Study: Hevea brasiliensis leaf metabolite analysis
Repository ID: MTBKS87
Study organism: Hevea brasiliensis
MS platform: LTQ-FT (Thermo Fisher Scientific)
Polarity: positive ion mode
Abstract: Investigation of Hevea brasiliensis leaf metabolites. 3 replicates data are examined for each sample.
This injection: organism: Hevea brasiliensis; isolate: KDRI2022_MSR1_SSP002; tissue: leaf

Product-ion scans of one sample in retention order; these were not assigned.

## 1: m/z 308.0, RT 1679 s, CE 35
# M/Z | RelativeIntensity
175.1 | 7.6
202.1 | 27.2
208.1 | 8.6
209.1 | 10.0
244.0 | 94.4
245.1 | 11.4
266.0 | 53.9
280.0 | 100.0

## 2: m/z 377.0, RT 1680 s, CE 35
# M/Z | RelativeIntensity
308.0 | 30.5
309.0 | 100.0

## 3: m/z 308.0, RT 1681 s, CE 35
# M/Z | RelativeIntensity
175.0 | 8.4
202.1 | 27.8
208.1 | 7.4
209.1 | 8.9
244.1 | 85.5
245.2 | 11.8
265.9 | 52.1
280.0 | 100.0

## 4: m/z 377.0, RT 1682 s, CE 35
# M/Z | RelativeIntensity
308.0 | 29.7
309.0 | 100.0

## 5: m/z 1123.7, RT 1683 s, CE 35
# M/Z | RelativeIntensity
994.6 | 7.7
1065.7 | 100.0
1105.6 | 25.0

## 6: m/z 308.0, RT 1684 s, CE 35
# M/Z | RelativeIntensity
175.0 | 8.5
202.0 | 29.3
208.1 | 8.4
209.1 | 8.8
244.1 | 93.1
245.1 | 12.9
265.9 | 54.1
280.0 | 100.0

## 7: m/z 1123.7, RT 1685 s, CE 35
# M/Z | RelativeIntensity
994.6 | 7.4
1037.6 | 4.1
1065.6 | 100.0
1105.7 | 24.4

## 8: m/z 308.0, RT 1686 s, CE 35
# M/Z | RelativeIntensity
175.0 | 7.6
202.1 | 28.1
208.1 | 7.6
209.1 | 8.7
244.1 | 86.0
245.1 | 12.7
266.0 | 50.4
280.0 | 100.0

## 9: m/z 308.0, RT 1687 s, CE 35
# M/Z | RelativeIntensity
175.0 | 10.0
202.1 | 28.5
208.1 | 7.8
209.2 | 9.2
244.1 | 89.6
245.1 | 12.5
265.9 | 53.0
280.0 | 100.0

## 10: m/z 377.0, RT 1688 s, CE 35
# M/Z | RelativeIntensity
308.0 | 30.1
309.0 | 100.0

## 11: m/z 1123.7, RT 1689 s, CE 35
# M/Z | RelativeIntensity
994.6 | 7.6
1065.6 | 100.0
1105.7 | 25.3

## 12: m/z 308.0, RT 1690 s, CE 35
# M/Z | RelativeIntensity
175.1 | 9.2
202.0 | 29.1
208.1 | 8.1
209.2 | 10.4
244.1 | 94.8
245.1 | 12.4
265.9 | 57.7
280.0 | 100.0

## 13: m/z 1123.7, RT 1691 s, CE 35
# M/Z | RelativeIntensity
994.6 | 7.5
1065.6 | 100.0
1105.7 | 25.4

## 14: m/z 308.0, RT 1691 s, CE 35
# M/Z | RelativeIntensity
175.0 | 9.1
202.0 | 27.5
208.1 | 8.5
209.1 | 8.7
244.1 | 89.6
245.1 | 13.7
266.0 | 49.8
280.0 | 100.0

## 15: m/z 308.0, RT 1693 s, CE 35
# M/Z | RelativeIntensity
175.0 | 9.3
202.1 | 27.6
208.1 | 7.5
209.1 | 9.6
244.0 | 93.0
245.1 | 12.8
265.9 | 52.9
280.0 | 100.0

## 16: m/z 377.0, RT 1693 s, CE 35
# M/Z | RelativeIntensity
308.0 | 29.2
309.0 | 100.0

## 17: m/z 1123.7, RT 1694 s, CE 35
# M/Z | RelativeIntensity
994.6 | 7.9
1065.6 | 100.0
1105.6 | 25.0

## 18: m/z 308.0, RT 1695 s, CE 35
# M/Z | RelativeIntensity
175.1 | 9.4
202.0 | 28.4
208.1 | 8.6
209.1 | 11.8
244.1 | 91.6
245.0 | 13.3
266.0 | 55.5
280.0 | 100.0

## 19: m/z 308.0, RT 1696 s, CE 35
# M/Z | RelativeIntensity
175.1 | 7.9
202.0 | 29.1
208.1 | 7.3
209.1 | 8.8
244.1 | 92.5
245.1 | 12.5
265.9 | 52.9
280.0 | 100.0

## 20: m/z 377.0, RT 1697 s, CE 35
# M/Z | RelativeIntensity
308.0 | 31.1
309.0 | 100.0

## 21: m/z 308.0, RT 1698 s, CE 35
# M/Z | RelativeIntensity
175.1 | 8.7
202.0 | 28.8
208.1 | 7.9
209.1 | 8.7
244.1 | 92.1
245.1 | 12.7
266.0 | 54.0
280.0 | 100.0

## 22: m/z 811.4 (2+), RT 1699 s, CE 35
# M/Z | RelativeIntensity
666.2 | 12.7
680.2 | 47.8
681.0 | 11.3
722.7 | 11.4
736.7 | 100.0
737.5 | 17.1
788.2 | 18.3
793.8 | 7.4
1164.5 | 12.9
1165.6 | 12.0

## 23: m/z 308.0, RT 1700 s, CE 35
# M/Z | RelativeIntensity
175.0 | 8.5
202.0 | 27.8
208.1 | 7.3
209.2 | 9.1
244.1 | 91.4
245.0 | 12.7
265.9 | 51.1
280.0 | 100.0

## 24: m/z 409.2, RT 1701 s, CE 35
# M/Z | RelativeIntensity
185.0 | 11.6
201.1 | 26.6
203.0 | 100.0
219.0 | 8.2
229.2 | 7.3
231.1 | 6.0
247.2 | 19.0
289.2 | 6.5
349.2 | 9.9
391.2 | 4.8

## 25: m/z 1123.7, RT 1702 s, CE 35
# M/Z | RelativeIntensity
994.6 | 7.8
1037.7 | 4.0
1065.6 | 100.0
1105.7 | 25.3

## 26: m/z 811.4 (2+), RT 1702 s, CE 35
# M/Z | RelativeIntensity
666.1 | 12.9
680.2 | 52.3
681.0 | 7.7
722.7 | 13.6
736.7 | 100.0
737.4 | 20.9
788.2 | 18.8
793.2 | 7.5
1164.6 | 14.9
1165.6 | 12.0

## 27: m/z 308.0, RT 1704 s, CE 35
# M/Z | RelativeIntensity
175.0 | 8.6
202.1 | 27.7
208.1 | 8.5
209.1 | 8.2
244.0 | 90.4
245.1 | 13.7
266.0 | 52.6
280.0 | 100.0

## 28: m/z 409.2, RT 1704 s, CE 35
# M/Z | RelativeIntensity
185.1 | 12.8
201.1 | 23.8
203.1 | 100.0
229.2 | 9.6
231.2 | 9.7
247.2 | 26.1
289.3 | 8.7
319.3 | 9.7
349.3 | 11.8
391.2 | 8.1

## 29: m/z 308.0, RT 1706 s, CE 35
# M/Z | RelativeIntensity
175.0 | 8.4
202.0 | 26.6
208.1 | 7.0
209.1 | 8.5
244.1 | 88.8
245.1 | 12.2
265.9 | 55.0
280.1 | 100.0

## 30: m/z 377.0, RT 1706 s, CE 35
# M/Z | RelativeIntensity
308.0 | 33.3
309.0 | 100.0
